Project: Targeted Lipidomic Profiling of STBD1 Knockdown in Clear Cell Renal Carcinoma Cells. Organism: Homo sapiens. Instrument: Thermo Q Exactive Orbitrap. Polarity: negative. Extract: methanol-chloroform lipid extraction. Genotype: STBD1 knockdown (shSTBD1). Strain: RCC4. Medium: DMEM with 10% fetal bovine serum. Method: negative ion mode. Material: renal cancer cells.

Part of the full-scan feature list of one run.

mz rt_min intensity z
1522.0891 8.73 4.3e4 -
954.5208 8.73 4.1e4 -
248.9618 8.73 3.6e4 -
1026.5210 8.73 3.3e4 -
271.1915 8.73 3.1e4 -
344.1354 8.73 2.5e4 -
735.5408 8.76 1.4e5 -
968.4830 8.76 9.2e4 -
904.5675 8.76 8.0e4 -
840.5794 8.76 5.6e4 1
900.5680 8.76 5.0e4 -
229.8739 8.76 3.6e4 -
858.5242 8.79 1.1e5 1
239.9490 8.79 3.6e4 -
847.5706 8.79 2.9e4 -
1001.5665 8.81 1.6e5 -
239.9027 8.81 6.4e4 -
855.5607 8.84 1.4e5 1
576.1540 8.84 1.2e5 -
1581.1810 8.84 1.0e5 1
911.5815 8.84 7.7e4 -
243.1599 8.84 7.4e4 -
849.5725 8.84 6.5e4 -
927.5634 8.84 6.0e4 -
664.4270 8.87 1.7e5 1
619.5646 8.87 1.7e5 -
269.2122 8.87 1.2e5 -
1221.7831 8.87 1.0e5 -
795.5927 8.87 8.9e4 -
605.5502 8.87 8.8e4 -
1567.1029 8.87 8.4e4 1
528.5266 8.87 8.2e4 -
229.1441 8.87 7.1e4 -
804.4707 8.87 6.5e4 -
297.2435 8.87 6.5e4 -
1179.9912 8.87 6.4e4 -
995.5499 8.87 5.3e4 -
233.1544 8.87 4.7e4 -
573.5259 8.89 2.1e5 -
617.5488 8.89 1.8e5 -
823.7163 8.89 1.2e5 -
1543.1620 8.89 1.1e5 -
221.1543 8.89 1.0e5 -
761.5549 8.89 1.0e5 -
603.5335 8.89 8.2e4 -
882.4882 8.92 1.6e5 1
804.5359 8.92 1.1e5 -
1462.8787 8.92 1.0e5 1
474.2857 8.92 9.5e4 -
558.4659 8.94 1.9e5 -
696.4970 8.94 1.5e5 -
824.5811 8.94 1.4e5 -
761.5281 8.94 8.8e4 -
585.4855 8.94 6.4e4 -
1475.1143 8.94 6.1e4 -
922.5792 8.97 1.7e5 1
840.5768 8.97 1.2e5 -
908.5034 8.97 8.4e4 -
238.8914 8.97 4.1e4 -
1096.6989 9.00 1.7e5 1
876.4994 9.00 7.6e4 -
1023.5419 9.00 6.5e4 -
990.5662 9.00 6.2e4 -
926.5362 9.00 5.6e4 -
588.4769 9.03 1.4e5 -
1259.7994 9.03 1.1e5 1
952.5501 9.03 9.0e4 1
756.5534 9.03 5.0e4 -
239.9029 9.03 4.8e4 -
799.5508 9.03 4.2e4 -
361.1633 9.03 4.0e4 -
228.1603 9.03 2.2e4 -
582.5105 9.05 1.1e5 -
968.4832 9.05 7.6e4 -
806.5460 9.05 5.2e4 1
894.4817 9.05 4.8e4 -
243.1238 9.05 4.3e4 -
572.4815 9.05 4.2e4 -
381.2800 9.05 4.1e4 -
782.6384 9.05 3.7e4 -
1517.1220 9.05 3.5e4 -
962.4708 9.05 3.5e4 -
270.2153 9.05 2.2e4 -
646.4817 9.08 2.0e5 1
905.5371 9.08 7.1e4 -
822.4829 9.08 7.1e4 -
256.9550 9.08 5.7e4 -
491.3593 9.08 5.4e4 -
676.4924 9.08 4.3e4 -
221.0243 9.08 3.4e4 -
473.3051 9.08 2.4e4 -
297.2073 9.08 2.0e4 -
219.0872 9.08 1.8e4 -
880.5682 9.11 1.4e5 1
594.5105 9.11 6.7e4 -
248.9599 9.11 5.9e4 -
827.5666 9.11 5.1e4 -
898.5391 9.11 4.7e4 1
843.5337 9.11 4.6e4 1
815.5919 9.11 4.4e4 -
316.9481 9.11 4.1e4 -
239.1286 9.11 3.5e4 -
794.5334 9.11 2.2e4 -
845.5274 9.14 1.4e5 -
830.5503 9.14 1.2e5 1
948.5515 9.14 6.2e4 1
248.9619 9.14 3.9e4 -
225.8969 9.14 2.3e4 -
267.1965 9.14 2.2e4 -
708.5466 9.16 1.7e5 -
906.5835 9.16 1.1e5 1
763.5980 9.16 8.8e4 1
1067.5270 9.16 7.6e4 1
921.5243 9.16 7.0e4 1
239.9490 9.16 3.5e4 -
241.1442 9.16 3.2e4 -
211.0972 9.16 2.7e4 -
326.2207 9.16 2.3e4 -
780.4717 9.19 1.6e5 1
231.9313 9.19 1.1e5 -
702.5434 9.19 7.4e4 1
740.4866 9.19 7.0e4 1
261.1343 9.19 6.2e4 -
215.0922 9.19 2.1e4 -
926.4750 9.22 1.4e5 1
1587.0856 9.22 1.2e5 -
822.4397 9.22 1.0e5 -
1469.0163 9.22 1.0e5 1
852.4722 9.22 1.0e5 1
721.5092 9.22 5.9e4 -
920.4584 9.22 5.9e4 -
1614.0984 9.22 3.5e4 -
994.4626 9.22 3.5e4 -
993.5245 9.22 3.0e4 -
988.4442 9.22 2.9e4 -
861.5507 9.22 2.5e4 -
312.2052 9.22 2.1e4 -
207.1385 9.22 2.1e4 -
1472.0481 9.24 1.9e5 1
764.5704 9.24 1.3e5 -
848.4575 9.24 1.0e5 1
1495.0306 9.24 8.6e4 -
946.5794 9.24 8.5e4 1
842.4675 9.24 3.8e4 -
910.5800 9.24 3.8e4 -
367.2641 9.24 3.7e4 -
283.1704 9.24 3.2e4 -
341.2701 9.24 2.0e4 -
807.4906 9.27 1.3e5 -
835.5306 9.27 1.0e5 -
878.4861 9.27 9.4e4 -
904.6083 9.27 9.0e4 1
1499.0682 9.27 8.6e4 -
862.5588 9.27 5.6e4 -
888.6430 9.27 5.5e4 -
846.5032 9.27 3.2e4 -
806.4863 9.30 1.3e5 -
952.4909 9.30 1.3e5 1
913.5820 9.30 1.2e5 1
796.5122 9.30 1.1e5 -
874.4726 9.30 5.2e4 1
842.5323 9.32 1.6e5 1
856.5655 9.32 7.3e4 -
239.9027 9.32 5.3e4 -
229.8738 9.32 3.5e4 -
768.5307 9.35 1.6e5 -
957.5685 9.35 1.5e5 -
948.5937 9.35 1.2e5 -
1482.0908 9.35 8.1e4 1
770.5296 9.35 6.4e4 -
718.5390 9.38 1.8e5 1
674.5101 9.38 1.7e5 1
1008.5370 9.38 8.6e4 1
1508.1068 9.38 7.4e4 1
862.5345 9.40 1.3e5 -
934.5336 9.43 1.1e5 1
1484.1051 9.43 1.1e5 1
201.2726 9.43 9.5e4 -
918.5545 9.43 7.1e4 -
257.1757 9.43 5.6e4 -
283.1915 9.43 5.2e4 -
864.5336 9.43 4.8e4 -
767.5077 9.43 3.6e4 -
856.5363 9.46 1.3e5 1
1510.1191 9.46 1.1e5 1
1570.1031 9.46 9.0e4 1
1554.1224 9.46 6.9e4 -
249.9703 9.46 4.9e4 -
201.1127 9.48 1.3e5 -
255.2329 9.48 4.4e4 -
1658.1565 9.51 1.6e5 1
858.5271 9.51 1.5e5 -
1574.1385 9.51 9.1e4 1
710.5125 9.51 7.0e4 -
687.4968 9.51 6.9e4 1
201.1467 9.51 5.5e4 -
868.6063 9.51 4.9e4 -
204.4827 9.51 3.8e4 -
830.5264 9.54 1.4e5 -
696.4873 9.54 1.3e5 -
